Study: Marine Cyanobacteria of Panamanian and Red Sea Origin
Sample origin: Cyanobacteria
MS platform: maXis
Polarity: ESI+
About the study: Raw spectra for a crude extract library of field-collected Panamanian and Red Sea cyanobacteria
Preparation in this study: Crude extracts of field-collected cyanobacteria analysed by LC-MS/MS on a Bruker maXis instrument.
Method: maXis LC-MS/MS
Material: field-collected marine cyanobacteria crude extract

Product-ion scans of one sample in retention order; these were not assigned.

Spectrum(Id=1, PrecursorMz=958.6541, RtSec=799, moz=np.array([275.128,286.161,303.122,321.133,331.116,349.129,350.129,360.173,367.141,370.163,405.186,406.188,423.206,424.200,841.574,896.629,897.631,898.639,899.624,901.603,956.646,958.655]), I=np.array([6,6,8,7,12,29,7,7,6,6,7,19,13,7,6,6,8,10,8,10,26,100]))

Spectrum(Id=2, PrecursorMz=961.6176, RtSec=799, moz=np.array([257.116,285.114,303.121,321.135,331.120,349.130,350.128,367.136,405.195,406.189,423.201,786.514,789.472,898.638,899.647,901.598,902.610,903.609,957.647,958.661,959.662,961.622]), I=np.array([6,7,14,8,10,33,7,12,6,10,6,7,7,23,8,24,10,6,7,83,65,100]))

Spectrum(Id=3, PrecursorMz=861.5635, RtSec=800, moz=np.array([275.091,291.088,293.099,293.178,294.174,305.101,309.100,311.114,333.096,334.099,351.110,689.420,690.417,749.451,751.465,801.543,802.553,803.563,804.567,858.609,859.625,861.570]), I=np.array([8,6,21,10,7,17,8,23,13,7,23,9,6,6,6,13,8,9,8,14,13,100]))

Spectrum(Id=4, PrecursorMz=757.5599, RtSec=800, moz=np.array([201.090,201.132,257.139,274.145,302.134,320.144,325.098,381.163,403.257,431.250,432.249,471.322,515.385,517.312,532.301,533.315,544.357,645.441,646.452,753.520,753.637,754.643]), I=np.array([23,28,29,51,31,46,32,38,24,35,55,30,100,24,25,42,32,99,25,32,27,27]))

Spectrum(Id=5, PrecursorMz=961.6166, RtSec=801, moz=np.array([285.114,303.124,331.119,342.164,349.130,350.130,359.184,367.138,388.174,405.193,406.185,423.198,729.447,789.474,842.590,898.637,899.631,901.606,957.641,958.658,959.665,961.625]), I=np.array([7,15,12,5,44,14,5,12,5,7,10,12,6,5,5,16,6,15,7,80,52,100]))

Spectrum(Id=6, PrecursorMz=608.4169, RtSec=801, moz=np.array([141.064,198.007,301.171,384.133,605.432,606.427,608.421]), I=np.array([4,3,5,3,8,7,100]))

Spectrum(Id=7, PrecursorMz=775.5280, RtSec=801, moz=np.array([158.089,223.053,247.058,265.070,279.128,283.081,339.136,535.287,551.279,552.286,553.304,589.330,603.393,663.402,664.404,715.506,715.542,716.519,719.463,720.464,773.577,775.533]), I=np.array([2,3,5,5,4,3,3,3,6,3,2,3,3,14,6,2,2,3,3,4,5,100]))

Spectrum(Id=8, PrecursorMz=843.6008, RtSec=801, moz=np.array([108.080,166.061,277.214,311.108,503.243,518.268,521.268,541.387,566.240,628.451,649.478,650.484,672.460,731.481,733.488,761.601,762.612,783.585,784.590,840.247,841.645,843.606]), I=np.array([5,4,4,5,5,5,4,6,6,4,5,5,5,5,4,9,5,23,10,4,11,100]))

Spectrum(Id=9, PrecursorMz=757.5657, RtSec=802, moz=np.array([146.114,282.050,319.128,371.101,403.253,404.246,431.256,432.232,433.238,471.321,515.381,516.383,533.320,543.378,544.363,545.367,571.413,627.442,645.442,646.445,755.563,757.569]), I=np.array([2,3,3,2,3,2,11,4,5,2,8,6,4,2,2,2,3,2,15,6,4,100]))

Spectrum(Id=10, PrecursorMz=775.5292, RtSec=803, moz=np.array([194.089,219.061,265.074,267.084,293.281,437.377,492.245,551.280,604.400,663.405,664.415,664.829,665.418,667.478,715.501,717.517,719.483,771.543,772.437,772.675,773.551,775.531]), I=np.array([2,2,2,5,2,2,2,6,3,14,7,2,3,2,2,3,3,2,2,2,3,100]))

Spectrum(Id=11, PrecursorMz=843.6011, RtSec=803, moz=np.array([305.147,311.112,323.165,418.281,458.259,489.293,497.346,565.251,566.255,649.481,650.478,731.486,733.474,761.607,762.614,763.608,783.585,784.587,785.592,840.651,841.622,843.604]), I=np.array([11,4,4,4,5,5,4,7,7,4,9,9,5,7,8,6,22,5,5,4,5,100]))

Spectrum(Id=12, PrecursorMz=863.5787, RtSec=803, moz=np.array([245.086,247.097,291.081,293.100,305.109,309.096,311.109,312.114,351.106,367.172,368.176,591.253,690.431,801.541,802.552,803.578,804.569,859.609,860.623,860.661,861.567,863.584]), I=np.array([11,37,19,23,11,22,35,17,11,14,13,31,13,15,11,25,12,15,12,20,69,100]))

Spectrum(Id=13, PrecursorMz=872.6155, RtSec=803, moz=np.array([323.109,362.157,374.195,420.201,421.206,532.323,591.260,592.262,593.270,700.477,704.466,758.487,759.483,760.489,761.505,763.471,812.599,815.553,816.567,869.555,870.598,872.623]), I=np.array([36,10,15,13,10,12,67,15,10,13,14,11,15,11,18,11,17,19,11,48,58,100]))

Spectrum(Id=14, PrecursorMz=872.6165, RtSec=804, moz=np.array([249.108,259.096,287.087,305.099,323.111,324.113,362.153,374.196,420.192,591.260,592.262,700.489,760.496,761.502,812.598,813.590,815.563,816.591,869.560,869.642,870.603,872.620]), I=np.array([5,6,6,6,13,6,7,9,9,31,13,6,9,7,12,8,13,6,17,7,29,100]))

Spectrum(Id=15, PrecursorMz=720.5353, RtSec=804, moz=np.array([190.120,234.148,260.127,280.154,298.164,340.170,390.252,392.278,393.283,410.283,452.301,453.304,496.285,504.395,536.310,564.423,565.423,608.416,609.413,718.487,718.547,720.537]), I=np.array([12,28,11,15,11,15,10,9,12,16,47,20,10,11,10,10,10,26,13,9,14,100]))

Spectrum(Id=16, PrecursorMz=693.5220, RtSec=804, moz=np.array([146.116,232.105,283.287,308.290,411.272,481.259,482.267,483.264,493.263,494.275,495.272,527.247,528.251,529.169,529.243,626.377,653.475,689.517,689.986,691.461,691.552,693.527]), I=np.array([3,3,2,3,5,12,4,7,7,6,4,11,6,2,8,2,3,5,3,8,3,100]))

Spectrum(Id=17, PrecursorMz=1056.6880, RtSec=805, moz=np.array([315.117,371.201,398.190,408.180,416.209,444.204,445.189,445.249,518.274,608.247,749.496,944.555,945.562,996.668,997.675,997.730,998.707,1052.744,1054.746,1056.698]), I=np.array([4,4,7,8,5,10,8,6,4,4,4,4,4,8,7,5,5,5,6,100]))

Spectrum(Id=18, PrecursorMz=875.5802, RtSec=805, moz=np.array([259.099,260.097,290.179,305.103,323.113,324.113,362.159,363.160,374.195,420.208,532.321,644.428,703.442,760.513,812.598,815.566,816.569,817.577,871.612,872.622,873.629,875.587]), I=np.array([10,8,7,18,63,11,10,9,7,10,7,8,9,11,8,19,9,7,12,89,52,100]))

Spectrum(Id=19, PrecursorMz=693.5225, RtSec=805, moz=np.array([146.120,353.227,411.275,411.352,412.271,481.271,482.255,483.269,493.260,494.272,496.270,501.390,527.254,528.245,528.312,529.252,530.256,651.476,689.489,690.492,691.462,693.526]), I=np.array([2,3,9,2,2,6,6,4,4,2,2,2,17,6,3,5,2,4,2,4,6,100]))

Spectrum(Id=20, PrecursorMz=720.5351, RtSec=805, moz=np.array([163.122,234.114,234.150,235.153,262.148,280.154,281.153,294.173,324.149,346.275,392.277,393.288,410.287,452.301,453.297,469.265,548.411,564.433,608.410,717.497,718.472,720.543]), I=np.array([6,5,6,9,7,13,4,6,6,10,11,4,7,25,8,5,5,6,15,7,6,100]))

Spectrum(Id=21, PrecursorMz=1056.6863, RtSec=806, moz=np.array([313.112,334.177,370.212,380.195,382.204,398.214,416.215,426.178,444.200,445.209,462.214,464.233,477.270,500.258,936.658,996.671,996.689,997.681,998.697,999.684,1053.727,1056.695]), I=np.array([6,3,4,4,3,4,6,4,8,9,7,4,4,4,4,8,8,7,5,6,8,100]))

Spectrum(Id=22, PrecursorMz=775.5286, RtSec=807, moz=np.array([175.072,193.084,203.074,221.081,239.091,249.076,265.070,267.085,268.095,285.099,391.287,534.279,551.276,605.413,663.407,664.403,665.413,666.419,717.523,718.524,772.549,775.536]), I=np.array([6,8,4,9,5,6,8,15,8,15,4,4,7,4,17,7,5,5,10,5,5,100]))

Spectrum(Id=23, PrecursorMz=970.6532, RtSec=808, moz=np.array([122.094,124.090,146.122,323.127,354.170,373.180,382.157,382.210,388.273,400.175,401.170,418.184,419.184,657.289,693.164,858.519,910.637,911.635,966.587,967.613,968.638,970.655]), I=np.array([13,8,7,8,7,16,13,8,7,8,8,29,10,28,10,8,9,7,13,14,14,100]))

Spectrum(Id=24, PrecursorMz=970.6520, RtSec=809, moz=np.array([122.096,146.119,308.165,326.165,344.174,354.165,372.185,400.176,400.236,418.185,419.190,568.264,657.284,798.505,850.607,855.562,910.633,911.635,912.664,967.619,968.620,970.655]), I=np.array([4,5,5,4,4,5,6,8,4,23,8,4,9,6,4,5,9,13,7,8,4,100]))

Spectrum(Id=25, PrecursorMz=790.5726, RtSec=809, moz=np.array([128.110,147.086,277.103,285.179,319.246,323.111,330.163,362.156,403.257,436.268,509.305,548.370,548.406,549.395,567.321,678.445,679.452,786.594,787.566,788.031,788.561,790.575]), I=np.array([7,8,10,8,7,11,7,9,14,9,13,10,6,11,8,10,13,11,28,7,26,100]))

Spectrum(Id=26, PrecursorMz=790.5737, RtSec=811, moz=np.array([288.163,308.140,323.110,337.206,351.119,397.183,420.274,436.276,455.219,464.259,505.272,509.306,548.333,548.388,577.357,678.448,679.453,726.582,729.520,787.567,788.569,790.578]), I=np.array([7,7,7,7,6,7,8,7,7,9,8,7,7,9,7,14,12,10,7,46,24,100]))

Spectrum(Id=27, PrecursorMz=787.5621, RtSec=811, moz=np.array([259.072,348.180,385.231,403.244,460.312,464.261,469.337,470.334,502.404,548.388,566.342,613.484,617.403,678.453,703.470,725.573,727.576,783.497,784.510,785.561,786.047,787.570]), I=np.array([11,13,11,13,11,14,12,12,15,18,24,12,22,25,12,20,13,20,39,42,21,100]))

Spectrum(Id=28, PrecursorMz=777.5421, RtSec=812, moz=np.array([193.088,195.064,195.106,199.137,221.079,249.075,265.071,267.084,285.092,322.215,337.208,491.255,497.296,605.405,663.413,664.406,665.419,666.420,719.467,773.665,775.530,777.545]), I=np.array([6,6,6,9,26,20,17,50,7,6,5,7,7,8,9,11,13,11,5,6,59,100]))

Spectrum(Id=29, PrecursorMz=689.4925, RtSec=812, moz=np.array([146.111,171.057,190.123,239.168,353.119,465.242,545.773,577.375,578.372,621.501,685.057,685.554,686.365,686.482,686.535,687.388,687.514,689.494]), I=np.array([7,6,7,5,6,19,7,18,12,5,7,7,5,5,10,7,24,100]))

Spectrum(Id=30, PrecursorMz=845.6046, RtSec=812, moz=np.array([155.065,235.096,236.094,279.082,297.105,332.156,360.147,436.243,504.240,519.341,561.326,628.704,643.496,733.484,734.498,783.606,785.579,787.618,842.632,843.614,843.985,845.610]), I=np.array([8,15,11,9,8,12,9,16,9,8,10,8,7,10,9,14,12,7,10,27,8,100]))

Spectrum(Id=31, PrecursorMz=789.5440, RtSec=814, moz=np.array([122.095,189.094,235.099,279.084,348.177,437.269,505.281,518.364,548.391,565.299,617.403,619.410,674.453,675.462,677.429,678.440,679.447,729.524,785.556,786.584,787.590,789.548]), I=np.array([6,3,4,11,3,5,4,3,6,3,6,3,5,5,28,14,3,4,4,14,16,100]))

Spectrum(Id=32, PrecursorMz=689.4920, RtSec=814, moz=np.array([190.139,297.290,353.118,411.271,445.289,465.247,466.248,467.249,481.265,574.410,577.369,578.369,579.374,580.406,685.539,685.599,686.432,686.477,686.541,687.514,689.496]), I=np.array([4,3,6,2,2,9,3,2,2,4,19,10,5,3,2,2,2,2,4,13,100]))

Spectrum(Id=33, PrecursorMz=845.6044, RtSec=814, moz=np.array([135.084,151.120,199.109,218.091,235.096,279.091,281.095,297.097,298.100,305.205,360.147,561.339,566.252,652.473,673.472,674.478,680.625,690.384,785.603,842.638,843.630,845.609]), I=np.array([5,5,5,5,8,13,6,7,6,5,6,6,6,6,10,7,6,6,12,13,14,100]))

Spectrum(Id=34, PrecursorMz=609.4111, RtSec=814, moz=np.array([87.075,177.164,351.334,441.232,453.153,499.241,606.450,607.432,607.473,609.415]), I=np.array([7,6,4,6,4,5,6,4,5,100]))

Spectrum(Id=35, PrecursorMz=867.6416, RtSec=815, moz=np.array([305.099,316.155,323.115,344.151,346.194,347.194,360.139,362.159,380.171,390.181,514.258,540.230,543.295,557.234,761.530,810.599,811.581,812.600,813.596,821.603,865.591,867.641]), I=np.array([30,62,67,30,36,32,35,45,33,77,32,30,34,29,27,44,41,57,28,30,100,66]))

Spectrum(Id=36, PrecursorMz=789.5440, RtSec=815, moz=np.array([207.102,235.096,279.087,280.091,297.099,505.282,506.282,547.284,562.339,565.298,617.405,674.462,675.474,677.425,678.434,679.454,729.525,730.527,733.483,786.584,787.589,789.551]), I=np.array([3,5,17,2,2,4,3,2,2,6,2,5,2,13,10,3,8,3,2,18,12,100]))

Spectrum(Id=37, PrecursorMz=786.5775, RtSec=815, moz=np.array([205.087,207.101,233.083,235.096,236.098,251.089,279.086,297.097,505.280,548.281,565.297,617.400,674.460,675.467,677.424,678.433,729.525,730.532,783.502,784.518,784.568,786.586]), I=np.array([7,7,7,25,7,6,29,7,10,7,14,11,17,9,39,14,11,8,29,17,25,100]))

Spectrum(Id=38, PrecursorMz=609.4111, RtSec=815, moz=np.array([165.074,441.217,479.263,593.447,606.438,606.479,606.613,607.457,609.417]), I=np.array([8,6,10,7,19,5,9,11,100]))

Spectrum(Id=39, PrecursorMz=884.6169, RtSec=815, moz=np.array([503.243,515.244,531.241,532.242,548.242,549.249,550.252,558.222,559.235,560.239,590.253,591.262,592.264,593.262,608.263,609.271,610.277,869.559,870.563,884.623]), I=np.array([5,5,21,12,6,16,8,4,20,9,5,100,30,8,19,42,11,8,3,15]))

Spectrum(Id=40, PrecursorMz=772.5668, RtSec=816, moz=np.array([194.130,207.133,210.080,211.096,235.099,236.100,267.089,294.129,322.210,335.221,350.211,368.203,391.284,392.282,407.255,519.364,520.360,554.411,660.441,769.602,770.622,772.573]), I=np.array([9,13,11,12,8,10,12,12,16,9,11,10,100,22,10,8,13,10,15,13,9,96]))

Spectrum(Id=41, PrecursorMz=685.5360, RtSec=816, moz=np.array([149.056,151.003,221.045,239.056,295.116,335.116,353.128,369.188,425.265,465.245,466.263,478.441,537.367,577.373,578.368,639.526,667.028,668.517,682.553,682.678,683.452,685.544]), I=np.array([16,14,23,15,10,16,23,9,14,24,24,12,9,100,14,9,12,10,16,10,11,51]))

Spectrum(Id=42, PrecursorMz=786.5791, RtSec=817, moz=np.array([189.092,205.088,207.101,233.081,235.095,251.092,261.075,279.088,280.090,297.097,505.283,565.304,617.402,618.404,674.462,675.467,677.425,678.430,729.529,730.533,784.573,786.587]), I=np.array([17,9,16,8,26,11,9,75,11,20,11,14,28,10,28,10,57,14,40,21,15,100]))

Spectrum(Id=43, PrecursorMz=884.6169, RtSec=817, moz=np.array([118.123,306.116,374.160,503.248,515.248,516.243,531.240,532.243,548.246,549.247,550.253,559.236,560.236,591.261,592.263,593.269,608.262,609.270,610.274,869.555,870.566,884.622]), I=np.array([5,5,7,10,7,5,24,10,8,23,6,25,5,100,31,10,15,49,12,8,6,61]))

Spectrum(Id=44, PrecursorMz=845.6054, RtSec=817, moz=np.array([217.086,235.100,279.086,280.086,297.098,305.152,618.378,619.299,688.366,689.365,690.383,733.490,734.504,761.614,762.625,783.592,784.594,785.596,842.551,842.649,843.611,845.614]), I=np.array([10,5,15,6,13,8,6,6,7,6,8,8,7,8,9,20,9,14,8,13,72,100]))

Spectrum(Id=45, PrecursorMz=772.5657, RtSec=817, moz=np.array([194.124,206.090,207.137,210.080,211.093,235.103,266.145,271.954,280.093,312.144,322.222,333.260,335.220,336.220,391.283,392.287,519.363,520.364,590.550,631.912,663.402,772.570]), I=np.array([9,5,8,6,5,5,5,6,12,4,7,4,50,6,50,20,13,13,5,5,7,100]))

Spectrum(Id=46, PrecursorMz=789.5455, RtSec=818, moz=np.array([189.090,207.102,217.086,233.081,235.098,251.093,261.077,279.088,280.091,297.098,505.280,565.301,617.404,618.408,674.458,677.425,678.430,729.529,730.533,786.587,787.591,789.551]), I=np.array([2,4,3,3,5,3,3,23,4,7,3,1,10,4,2,10,5,12,6,6,5,100]))

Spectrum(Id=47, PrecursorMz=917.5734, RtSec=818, moz=np.array([146.118,503.246,504.238,521.258,547.237,551.272,552.274,553.272,565.247,566.252,579.262,580.266,581.271,606.246,607.255,608.258,639.281,640.286,858.545,885.555,886.554,917.578]), I=np.array([8,12,10,7,5,5,14,6,18,6,24,14,7,7,14,14,21,9,5,11,7,100]))

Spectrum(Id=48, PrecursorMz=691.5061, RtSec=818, moz=np.array([139.113,190.131,207.099,229.865,235.088,253.111,355.138,465.248,467.264,468.264,493.260,576.680,577.377,578.376,579.384,580.394,581.399,687.447,688.384,688.528,689.498,691.512]), I=np.array([2,2,3,2,2,2,3,6,7,5,4,2,9,4,21,7,4,3,3,3,37,100]))

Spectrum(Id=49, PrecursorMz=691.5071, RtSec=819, moz=np.array([169.035,203.176,283.116,393.200,449.251,450.264,465.250,467.264,493.261,505.317,527.261,577.371,578.378,579.385,580.393,581.399,633.428,635.455,656.554,688.510,689.500,691.513]), I=np.array([1,1,1,2,3,2,2,11,2,1,1,6,2,21,7,3,2,1,1,2,24,100]))

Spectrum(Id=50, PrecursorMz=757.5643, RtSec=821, moz=np.array([190.129,299.124,382.694,388.243,403.258,431.253,432.234,433.235,515.378,516.317,516.376,533.324,534.324,561.383,611.396,645.446,646.441,691.525,753.583,754.583,755.577,757.571]), I=np.array([4,3,3,6,5,6,12,3,16,5,9,3,3,3,3,15,8,3,4,5,5,100]))

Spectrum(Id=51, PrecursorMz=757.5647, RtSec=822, moz=np.array([376.251,386.266,431.249,432.237,433.237,467.377,515.309,515.383,516.378,517.376,533.318,543.376,544.367,545.367,561.400,645.446,646.452,647.441,753.582,754.574,755.591,757.569]), I=np.array([5,3,11,12,6,4,3,21,8,5,5,4,5,5,4,23,12,3,9,5,4,100]))

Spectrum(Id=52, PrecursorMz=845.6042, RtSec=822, moz=np.array([235.092,261.077,279.082,297.100,345.223,403.272,537.342,566.248,673.452,688.371,689.377,690.369,733.481,734.488,762.604,783.589,784.605,785.588,842.541,843.528,843.607,845.612]), I=np.array([8,10,32,18,8,8,8,8,9,16,12,18,11,10,9,14,10,9,16,12,72,100]))

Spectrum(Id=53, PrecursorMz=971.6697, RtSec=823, moz=np.array([118.133,155.085,286.913,326.165,354.171,364.155,373.187,400.170,400.186,418.188,419.182,420.189,798.506,910.642,911.651,912.659,967.545,968.548,968.701,969.630,969.671,971.674]), I=np.array([10,9,10,12,21,16,10,10,12,29,10,11,10,20,45,18,18,10,12,10,17,100]))

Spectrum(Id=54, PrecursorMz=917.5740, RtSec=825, moz=np.array([480.252,503.246,504.249,521.256,547.233,551.267,552.275,553.278,565.247,566.249,579.263,580.267,581.271,606.250,607.257,608.258,639.284,640.288,799.558,885.555,886.556,917.583]), I=np.array([8,18,7,9,6,13,22,9,26,10,70,31,10,12,30,13,48,21,6,13,8,100]))

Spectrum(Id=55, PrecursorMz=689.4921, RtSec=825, moz=np.array([161.142,296.996,353.120,447.243,465.247,466.248,467.259,468.263,481.273,483.315,484.335,503.304,521.312,523.321,577.372,578.373,579.383,580.387,646.018,686.562,687.538,689.498]), I=np.array([2,2,5,2,20,6,2,1,2,2,2,1,2,2,35,8,8,3,2,2,3,100]))

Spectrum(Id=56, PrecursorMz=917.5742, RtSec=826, moz=np.array([480.252,503.245,504.248,521.252,551.265,552.273,553.276,565.243,566.247,579.261,580.265,581.267,606.247,607.255,608.259,639.282,640.284,641.288,799.553,885.552,886.554,917.579]), I=np.array([5,12,5,10,8,25,8,24,9,48,26,8,9,27,10,34,18,5,6,10,7,100]))

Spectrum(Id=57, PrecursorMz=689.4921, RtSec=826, moz=np.array([113.135,119.084,353.121,403.240,409.183,447.238,459.309,465.244,466.251,467.261,504.318,577.372,578.373,579.384,580.388,635.457,686.551,686.616,687.369,687.473,687.512,689.497]), I=np.array([2,2,5,3,2,2,2,14,4,4,2,27,10,6,3,2,2,2,2,2,2,100]))

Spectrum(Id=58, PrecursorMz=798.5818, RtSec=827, moz=np.array([130.167,175.140,190.125,231.192,251.090,279.088,313.087,314.091,315.191,317.213,379.206,515.244,574.322,686.463,687.428,687.482,742.522,794.659,795.595,796.459,796.598,798.587]), I=np.array([10,7,8,5,10,11,6,5,8,6,6,8,10,24,8,6,9,5,20,8,22,100]))

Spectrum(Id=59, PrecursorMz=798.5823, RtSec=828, moz=np.array([115.115,145.060,223.106,233.130,345.204,356.337,417.247,444.205,446.344,516.243,517.249,529.390,533.256,574.330,685.631,686.462,687.461,688.462,783.372,795.586,796.587,798.582]), I=np.array([4,4,5,3,4,4,3,3,4,4,3,3,5,14,3,19,10,3,3,12,8,100]))

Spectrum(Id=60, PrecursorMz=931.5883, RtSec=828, moz=np.array([161.111,493.260,547.236,565.277,566.283,567.285,579.241,581.229,607.257,609.283,635.263,637.265,653.288,654.298,655.290,844.577,845.595,885.555,927.629,927.668,929.629,931.597]), I=np.array([9,7,7,100,65,18,10,7,10,8,7,8,31,15,8,12,13,8,8,7,10,79]))

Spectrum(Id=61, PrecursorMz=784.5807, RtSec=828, moz=np.array([187.072,189.091,205.084,215.070,233.079,235.095,251.091,261.075,279.085,280.090,297.096,307.148,353.161,361.233,409.219,505.279,595.418,596.424,617.405,677.420,729.524,784.570]), I=np.array([7,8,12,12,30,6,22,31,100,8,48,7,6,6,8,9,8,8,16,17,27,14]))

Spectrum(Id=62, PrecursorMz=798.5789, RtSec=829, moz=np.array([159.038,190.124,243.172,279.084,297.105,299.188,299.305,363.211,500.263,507.390,557.325,574.329,575.332,595.418,686.460,687.460,688.474,743.533,795.534,795.581,796.600,798.584]), I=np.array([2,2,2,2,2,1,1,3,2,2,1,10,5,2,17,7,4,3,2,4,2,100]))

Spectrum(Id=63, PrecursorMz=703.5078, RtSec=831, moz=np.array([367.137,461.252,479.261,480.263,591.386,592.391,593.392,594.397,701.490,701.548,703.514]), I=np.array([1,3,18,4,34,11,3,1,1,3,100]))
